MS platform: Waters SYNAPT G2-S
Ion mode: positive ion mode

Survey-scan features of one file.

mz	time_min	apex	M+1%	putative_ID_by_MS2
158.964	0.71	7.7e4	-
175.119	0.71	5.3e3	-
118.087	0.77	4.2e4	7
365.104	0.77	6.2e3	-
144.102	0.85	1.1e4	9
169.036	0.91	3.0e4	-
158.118	0.91	1.3e4	-
145.050	0.91	7.9e3	-
153.041	1.04	1.2e4	5
128.986	1.04	3.9e3	-
307.082	1.10	8.9e4	26
613.157	1.10	6.6e4	-
130.050	1.10	4.1e4	6
355.073	1.10	3.7e4	12
484.115	1.10	3.3e4	17
308.087	1.10	2.6e4	8
298.569	1.10	2.0e4	27
275.567	1.10	2.0e4	23
201.956	1.10	1.5e4	9
215.016	1.10	1.3e4	7
538.125	1.10	9.8e3	20
409.084	1.10	8.9e3	16
330.072	1.10	8.3e3	12
269.567	1.10	7.9e3	31
242.562	1.10	7.1e3	16
326.056	1.10	6.7e3	22
231.043	1.10	6.5e3	-
666.068	1.10	6.2e3	36
136.076	1.10	5.5e3	-
361.001	1.10	4.5e3	-
243.043	1.10	4.4e3	-
267.055	1.10	4.3e3	-
179.049	1.10	4.2e3	-
333.086	1.18	9.6e3	-
156.981	1.32	1.3e4	-
189.956	1.32	7.4e3	-
137.046	1.51	3.6e4	5
218.138	1.51	9.7e3	12
291.069	1.51	8.7e3	11
159.028	1.51	4.1e3	-
160.075	1.65	4.1e3	-
136.062	1.71	5.4e3	-
155.089	1.79	1.1e4	-
323.068	1.85	3.4e4	-
130.050	1.85	1.7e4	-
153.041	1.85	7.6e3	-
120.081	1.92	3.3e5	-
188.071	1.92	1.4e5	12	C11H10NO2+
146.060	1.92	6.5e4	9	C9H8NO+
118.065	1.92	2.5e4	12
166.087	1.92	2.5e4	-
144.081	1.92	2.4e4	11
132.081	1.92	3.9e3	-
261.130	1.98	4.8e4	-
339.055	1.98	1.8e4	-
217.104	1.98	1.6e4	-
173.080	2.04	1.0e4	-
201.077	2.12	8.4e3	-
133.086	2.26	7.2e3	-
225.109	2.26	5.5e3	-
662.303	2.40	1.3e4	-
215.125	2.46	5.7e3	-
333.188	2.66	8.4e3	-
241.104	3.07	1.3e4	-
201.112	3.07	5.7e3	-
421.239	3.13	4.3e3	-
255.120	3.21	4.6e3	-
347.203	3.26	4.2e3	-
241.104	3.46	7.2e4	-
239.089	3.46	4.0e3	-
273.167	3.60	4.2e3	11
185.114	4.20	5.0e3	-
549.182	4.28	4.6e3	19
179.064	4.34	1.4e4	-
113.964	4.34	7.6e3	-
215.128	4.39	9.5e3	-
211.094	4.47	9.2e4	-
313.161	4.47	7.9e3	-
171.101	4.47	6.6e3	-
140.068	4.47	5.2e3	-
242.023	4.47	4.0e3	-
255.120	4.61	5.5e4	11
137.988	4.67	7.3e3	-
313.161	4.86	1.3e4	-
268.910	5.13	5.7e3	-
190.933	5.21	6.9e3	-
195.912	5.27	6.8e3	-
755.366	5.46	1.2e4	52
755.118	5.46	7.9e3	133
233.078	5.68	5.0e3	-
715.195	5.93	1.3e4	-
715.028	5.93	1.0e4	-
714.710	5.93	3.9e3	-
842.046	6.22	1.4e4	-
805.414	6.28	5.8e4	-
805.467	6.28	5.7e4	-
849.875	6.28	1.1e4	-
813.053	6.28	1.0e4	-
798.561	6.36	1.4e4	-
849.147	6.36	8.8e3	-
834.595	6.36	7.5e3	-
840.050	6.36	7.1e3	-
766.392	6.36	6.9e3	-
722.371	6.36	6.1e3	-
790.408	6.36	4.6e3	-
839.011	6.43	2.6e4	-
838.960	6.43	2.1e4	31
797.160	6.43	2.1e4	-
759.104	6.43	2.1e4	-
798.462	6.43	1.8e4	-
798.304	6.43	1.7e4	-
798.512	6.43	1.4e4	-
760.582	6.43	1.2e4	-
847.545	6.43	9.4e3	-
839.903	6.43	7.7e3	-
846.795	6.43	7.1e3	-
847.006	6.43	7.1e3	-
845.536	6.43	5.8e3	-
846.942	6.43	5.3e3	-
845.875	6.51	1.4e5	5
846.150	6.51	6.1e4	11
845.424	6.51	2.4e4	67
847.699	6.51	1.4e4	-
844.056	6.51	9.0e3	-
849.230	6.51	7.3e3	-
848.215	6.51	7.0e3	-
849.517	6.51	6.5e3	-
844.027	6.51	5.1e3	-
847.949	6.65	2.6e4	-
799.553	6.65	1.7e4	-
848.606	6.65	1.6e4	-
848.285	6.65	1.5e4	-
799.405	6.65	1.4e4	-
848.104	6.65	1.3e4	185
823.097	6.65	1.3e4	-
823.624	6.65	1.0e4	-
847.743	6.65	9.7e3	-
799.462	6.65	9.3e3	-
848.861	6.65	8.8e3	93
824.068	6.65	8.6e3	-
847.496	6.65	7.9e3	148
841.313	6.65	7.6e3	-
846.473	6.65	6.8e3	-
849.425	6.65	6.5e3	-
801.502	6.65	6.0e3	-
848.984	6.65	5.1e3	-
849.271	6.65	5.0e3	-
826.442	6.65	5.0e3	-
825.662	6.65	4.3e3	-
847.978	6.72	2.1e4	80
823.007	6.72	2.1e4	-
848.010	6.72	1.6e4	77
847.855	6.72	1.5e4	81
848.547	6.72	1.0e4	-
823.068	6.72	9.9e3	-
849.832	6.72	8.2e3	-
848.493	6.72	8.1e3	-
849.722	6.72	7.6e3	-
848.735	6.72	6.0e3	-
799.694	6.72	5.7e3	-
798.635	6.72	5.6e3	-
849.644	6.72	5.1e3	-
841.991	6.72	5.0e3	-
848.372	6.78	7.9e3	-
844.537	6.78	7.8e3	-
827.836	6.78	7.3e3	-
843.850	6.78	5.2e3	-
846.500	6.78	4.9e3	-
838.812	6.78	4.1e3	-
261.109	7.15	1.2e4	-
484.290	7.35	1.4e4	53
462.277	7.35	1.2e4	50
440.265	7.35	1.1e4	44
418.251	7.35	8.9e3	-
288.289	7.41	1.1e5	-
579.349	7.49	1.8e4	55
601.363	7.49	1.2e4	63
623.376	7.49	1.1e4	-
557.839	7.49	1.1e4	-
652.397	7.64	1.1e4	72
630.886	7.64	1.1e4	-
594.349	7.64	5.7e3	-
535.651	7.70	6.0e3	-
769.472	7.70	5.8e3	-
549.323	7.70	3.9e3	-
659.905	7.76	1.0e4	-
229.142	7.76	8.9e3	-
513.310	7.84	1.1e4	-
630.384	7.90	1.4e4	33
447.271	7.90	1.3e4	-
425.259	7.90	1.1e4	-
542.332	7.98	2.8e4	59
564.344	7.98	2.6e4	55
520.820	7.98	1.8e4	38
622.385	7.98	1.4e4	-
506.301	7.98	1.2e4	-
491.292	7.98	1.2e4	-
583.880	7.98	4.2e3	-
587.367	7.98	4.2e3	-
637.390	8.04	4.0e4	57
